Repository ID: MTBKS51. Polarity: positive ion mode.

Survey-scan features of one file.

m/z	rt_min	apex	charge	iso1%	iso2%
652.653	17.14	1.3e2	-	-	-
543.450	17.14	1.3e2	-	-	-
696.604	17.14	1.2e2	-	-	-
499.395	17.14	1.1e2	-	-	-
541.432	17.14	9.2e1	-	-	-
456.438	17.14	9.0e1	-	-	-
725.628	17.14	6.5e1	-	-	-
398.362	17.14	6.1e1	-	-	-
291.251	17.14	5.5e1	-	-	-
336.286	17.14	5.1e1	-	-	-
658.609	17.15	1.4e2	-	-	-
516.432	17.15	1.4e2	-	-	-
501.399	17.15	1.1e2	-	-	-
726.639	17.15	9.6e1	-	-	-
429.312	17.15	8.9e1	-	-	-
652.549	17.15	7.6e1	-	-	-
354.294	17.15	6.1e1	-	-	-
631.573	17.16	1.5e2	-	-	-
545.468	17.16	1.2e2	-	-	-
426.390	17.16	1.1e2	-	-	-
742.627	17.16	9.8e1	-	-	-
570.575	17.16	9.2e1	-	-	-
434.365	17.16	9.1e1	-	-	-
421.338	17.16	8.4e1	-	-	-
754.634	17.16	7.8e1	-	-	-
789.600	17.16	5.5e1	-	-	-
511.373	17.16	4.2e1	-	-	-
215.125	17.16	3.9e1	-	-	-
512.408	17.17	1.5e2	-	-	-
357.258	17.17	1.5e2	-	-	-
439.393	17.17	9.5e1	-	-	-
405.309	17.17	9.3e1	-	-	-
660.483	17.17	6.7e1	-	-	-
623.508	17.17	6.4e1	-	-	-
457.339	17.17	6.1e1	-	-	-
432.355	17.17	4.8e1	-	-	-
462.394	17.17	1.3e2	-	-	-
617.563	17.17	1.3e2	-	-	-
569.562	17.17	1.3e2	-	-	-
415.297	17.17	1.1e2	-	-	-
448.383	17.17	1.0e2	-	-	-
569.449	17.17	9.2e1	-	-	-
570.585	17.17	8.8e1	-	-	-
659.614	17.17	8.7e1	-	-	-
746.721	17.17	4.0e1	-	-	-
637.627	17.18	1.2e2	-	-	-
728.623	17.18	1.2e2	-	-	-
540.436	17.18	1.0e2	-	-	-
426.398	17.18	1.0e2	-	-	-
703.661	17.18	6.5e1	-	-	-
782.662	17.18	6.1e1	-	-	-
707.479	17.18	5.9e1	-	-	-
758.712	17.18	4.7e1	-	-	-
453.405	17.19	1.2e2	-	-	-
407.330	17.19	1.1e2	-	-	-
435.362	17.19	9.1e1	-	-	-
395.329	17.19	8.9e1	-	-	-
398.357	17.19	6.7e1	-	-	-
418.329	17.19	5.5e1	-	-	-
832.633	17.19	4.3e1	-	-	-
182.191	17.19	3.7e1	-	-	-
597.596	17.20	1.3e2	-	-	-
704.673	17.20	1.3e2	-	-	-
625.519	17.20	9.2e1	-	-	-
486.389	17.20	8.7e1	-	-	-
556.566	17.20	8.0e1	-	-	-
500.510	17.20	6.2e1	-	-	-
739.620	17.20	5.9e1	-	-	-
649.616	17.21	1.4e2	-	-	-
393.312	17.21	1.3e2	-	-	-
680.468	17.21	1.2e2	-	-	-
449.380	17.21	1.1e2	-	-	-
383.331	17.21	7.9e1	-	-	-
732.494	17.21	7.5e1	-	-	-
685.419	17.21	7.4e1	-	-	-
738.634	17.21	7.2e1	-	-	-
705.503	17.21	7.1e1	-	-	-
730.685	17.21	7.1e1	-	-	-
553.425	17.21	5.9e1	-	-	-
458.361	17.21	5.7e1	-	-	-
681.574	17.21	5.7e1	-	-	-
686.631	17.22	1.4e2	-	-	-
712.619	17.22	1.2e2	-	-	-
447.353	17.22	1.0e2	-	-	-
499.386	17.22	8.9e1	-	-	-
705.520	17.22	7.4e1	-	-	-
736.538	17.22	7.3e1	-	-	-
748.506	17.22	4.9e1	-	-	-
621.413	17.22	4.6e1	-	-	-
487.372	17.23	1.5e2	-	-	-
613.514	17.23	1.4e2	-	-	-
747.519	17.23	1.1e2	-	-	-
392.305	17.23	7.2e1	-	-	-
442.427	17.23	7.1e1	-	-	-
716.536	17.23	6.9e1	-	-	-
382.333	17.23	6.0e1	-	-	-
796.664	17.23	5.3e1	-	-	-
557.450	17.23	1.5e2	-	-	-
637.622	17.23	1.3e2	-	-	-
688.650	17.23	1.3e2	-	-	-
394.335	17.23	1.1e2	-	-	-
405.314	17.23	9.9e1	-	-	-
417.304	17.23	9.4e1	-	-	-
425.370	17.23	9.4e1	-	-	-
582.461	17.23	7.0e1	-	-	-
402.292	17.23	6.7e1	-	-	-
744.710	17.23	4.9e1	-	-	-
669.571	17.24	1.2e2	-	-	-
659.600	17.24	9.9e1	-	-	-
489.322	17.24	8.2e1	-	-	-
788.601	17.24	6.8e1	-	-	-
528.538	17.24	6.4e1	-	-	-
619.425	17.24	5.4e1	-	-	-
473.362	17.25	1.3e2	-	-	-
488.405	17.25	1.3e2	-	-	-
583.586	17.25	1.2e2	-	-	-
483.461	17.25	9.3e1	-	-	-
354.282	17.25	7.1e1	-	-	-
672.511	17.25	6.6e1	-	-	-
368.307	17.25	6.2e1	-	-	-
749.528	17.25	5.8e1	-	-	-
384.349	17.25	5.6e1	-	-	-
655.553	17.26	1.2e2	-	-	-
555.444	17.26	9.3e1	-	-	-
659.499	17.26	7.9e1	-	-	-
215.124	17.26	4.1e1	-	-	-
484.474	17.27	1.1e2	-	-	-
596.485	17.27	9.0e1	-	-	-
703.660	17.27	7.8e1	-	-	-
732.709	17.27	6.8e1	-	-	-
427.389	17.27	6.6e1	-	-	-
768.669	17.27	6.2e1	-	-	-
810.688	17.27	6.1e1	-	-	-
698.200	17.28	1.4e2	-	-	-
481.435	17.28	1.4e2	-	-	-
559.483	17.28	1.2e2	-	-	-
391.286	17.28	1.1e2	-	-	-
688.183	17.28	8.6e1	-	-	-
500.404	17.28	7.9e1	-	-	-
514.524	17.28	7.3e1	-	-	-
727.623	17.28	6.8e1	-	-	-
673.525	17.28	6.2e1	-	-	-
701.199	17.28	5.1e1	-	-	-
322.290	17.28	4.9e1	-	-	-
783.658	17.28	3.9e1	-	-	-
698.206	17.28	1.5e2	1	71	55
678.653	17.28	1.5e2	-	-	-
649.624	17.28	1.3e2	-	-	-
449.372	17.28	1.2e2	-	-	-
661.622	17.28	1.1e2	-	-	-
706.697	17.28	8.9e1	-	-	-
368.313	17.28	6.6e1	-	-	-
705.671	17.28	6.4e1	-	-	-
430.328	17.28	5.1e1	-	-	-
613.526	17.29	1.2e2	-	-	-
540.425	17.29	8.9e1	-	-	-
444.341	17.29	5.6e1	-	-	-
657.559	17.30	1.4e2	-	-	-
687.186	17.30	1.4e2	-	-	-
467.423	17.30	1.4e2	-	-	-
647.611	17.30	1.4e2	-	-	-
690.660	17.30	1.4e2	-	-	-
408.352	17.30	1.1e2	-	-	-
409.348	17.30	7.5e1	-	-	-
812.666	17.30	5.7e1	-	-	-
432.346	17.30	5.6e1	-	-	-
660.478	17.30	4.9e1	-	-	-
689.174	17.30	4.7e1	-	-	-
671.571	17.31	1.3e2	-	-	-
474.389	17.31	1.1e2	-	-	-
597.595	17.31	1.0e2	-	-	-
734.683	17.31	8.1e1	-	-	-
469.444	17.31	7.1e1	-	-	-
557.457	17.32	1.5e2	-	-	-
559.478	17.32	1.5e2	-	-	-
627.530	17.32	1.2e2	-	-	-
470.451	17.32	9.9e1	-	-	-
710.622	17.32	8.9e1	-	-	-
399.300	17.32	6.4e1	-	-	-
597.490	17.33	1.1e2	-	-	-
673.618	17.33	1.0e2	-	-	-
447.349	17.33	9.5e1	-	-	-
417.305	17.33	9.5e1	-	-	-
677.657	17.33	8.6e1	-	-	-
455.419	17.33	7.6e1	-	-	-
747.561	17.33	7.1e1	-	-	-
744.564	17.33	7.0e1	-	-	-
428.412	17.33	6.5e1	-	-	-
693.466	17.33	6.1e1	-	-	-
719.701	17.33	5.0e1	-	-	-
383.326	17.34	8.1e1	-	-	-
617.467	17.34	7.4e1	-	-	-
472.382	17.34	7.0e1	-	-	-
727.621	17.34	6.4e1	-	-	-
403.298	17.34	5.6e1	-	-	-
382.329	17.34	5.4e1	-	-	-
611.165	17.34	3.9e1	-	-	-
647.601	17.34	1.5e2	-	-	-
468.439	17.34	1.4e2	-	-	-
527.418	17.34	1.3e2	-	-	-
